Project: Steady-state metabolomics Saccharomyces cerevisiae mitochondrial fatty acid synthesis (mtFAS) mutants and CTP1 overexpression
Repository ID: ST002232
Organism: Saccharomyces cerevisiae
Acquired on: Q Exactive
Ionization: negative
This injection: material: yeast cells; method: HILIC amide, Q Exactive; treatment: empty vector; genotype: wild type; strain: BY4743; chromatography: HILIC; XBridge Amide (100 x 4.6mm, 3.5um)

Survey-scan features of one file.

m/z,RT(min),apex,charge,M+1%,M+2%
473.283,1.77,3.5e6,-,-,-
166.041,1.77,5.5e6,-,-,-
289.181,1.77,2.2e6,-,-,-
150.009,1.77,1.9e6,-,-,-
82.041,1.78,5.8e6,-,-,-
123.057,1.78,5.6e6,-,-,-
152.003,1.78,2.7e6,-,-,-
106.046,1.78,1.9e6,-,-,-
148.071,1.78,1.6e6,-,-,-
91.034,1.78,1.5e6,-,-,-
215.094,1.78,1.4e6,-,-,-
115.031,1.79,4.1e6,-,-,-
108.021,1.79,3.8e6,-,-,-
298.046,1.80,9.0e6,-,-,-
167.038,1.80,3.0e6,-,-,-
164.084,1.80,2.3e6,-,-,-
166.044,1.80,2.0e6,-,-,-
457.296,1.80,1.6e6,-,-,-
395.244,1.80,1.4e6,-,-,-
157.901,1.80,8.1e6,-,-,-
314.078,1.80,7.7e6,-,-,-
221.155,1.80,7.4e6,1,16,-
315.075,1.80,5.0e6,-,-,-
92.022,1.80,4.8e6,-,-,-
93.019,1.80,2.6e6,-,-,-
331.228,1.80,2.5e6,-,-,-
220.147,1.80,2.4e6,-,-,-
235.134,1.81,1.6e6,-,-,-
118.005,1.81,2.8e6,-,-,-
119.045,1.81,1.7e6,-,-,-
145.016,1.81,1.7e6,-,-,-
102.010,1.81,1.6e6,-,-,-
171.031,1.81,1.5e6,-,-,-
187.063,1.82,7.3e6,-,-,-
143.037,1.82,6.1e6,-,-,-
120.021,1.82,6.0e6,-,-,-
158.047,1.82,5.4e6,-,-,-
82.041,1.82,4.9e6,-,-,-
117.021,1.82,3.6e6,-,-,-
121.028,1.82,3.1e6,-,-,-
99.020,1.82,2.7e6,-,-,-
186.042,1.82,2.2e6,-,-,-
174.042,1.82,2.2e6,-,-,-
121.060,1.82,2.0e6,-,-,-
242.105,1.82,1.7e6,-,-,-
96.009,1.82,1.4e6,-,-,-
149.977,1.82,1.4e6,-,-,-
299.044,1.82,5.7e6,-,-,-
581.050,1.82,2.5e6,-,-,-
285.270,1.82,2.1e6,-,-,-
327.058,1.82,1.6e6,-,-,-
371.066,1.83,2.6e6,-,-,-
269.249,1.83,2.2e6,-,-,-
172.080,1.83,2.0e6,-,-,-
295.228,1.83,1.5e6,-,-,-
417.322,1.83,9.0e6,1,29,-
253.039,1.83,7.8e6,-,-,-
507.031,1.83,7.8e6,1,36,29
279.233,1.83,7.2e6,1,21,27
301.166,1.83,6.8e6,-,-,-
248.080,1.83,6.4e6,2,27,-
695.453,1.83,4.7e6,-,-,-
226.007,1.83,4.3e6,-,-,-
615.353,1.83,3.0e6,-,-,-
420.250,1.83,2.5e6,-,-,-
313.006,1.83,2.1e6,-,-,-
417.251,1.83,1.5e6,-,-,-
357.014,1.83,4.6e6,1,24,-
613.338,1.83,3.8e6,-,-,-
135.971,1.83,3.8e6,-,-,-
227.005,1.83,3.4e6,-,-,-
82.030,1.83,2.6e6,-,-,-
267.233,1.83,2.1e6,-,-,-
75.962,1.83,1.4e6,-,-,-
126.905,1.84,9.2e6,-,-,-
91.025,1.84,4.1e6,-,-,-
211.134,1.84,2.9e6,-,-,-
196.885,1.84,2.4e6,-,-,-
117.929,1.84,2.2e6,-,-,-
282.111,1.84,1.8e6,-,-,-
263.105,1.84,1.5e6,-,-,-
613.541,1.84,2.9e6,-,-,-
359.047,1.84,2.9e6,-,-,-
403.306,1.84,2.2e6,-,-,-
90.013,1.85,1.6e6,-,-,-
133.056,1.85,1.5e6,-,-,-
241.072,1.85,2.3e6,-,-,-
227.022,1.85,1.9e6,-,-,-
614.341,1.85,1.7e6,-,-,-
250.085,1.85,1.5e6,-,-,-
697.467,1.86,3.0e6,-,-,-
79.030,1.86,2.2e6,-,-,-
628.470,1.86,3.3e6,1,46,-
318.255,1.86,2.8e6,-,-,-
340.228,1.86,2.7e6,-,-,-
630.485,1.86,2.6e6,-,-,-
696.456,1.86,2.6e6,-,-,-
611.525,1.86,2.0e6,-,-,-
133.066,1.86,1.9e6,-,-,-
320.271,1.86,1.5e6,-,-,-
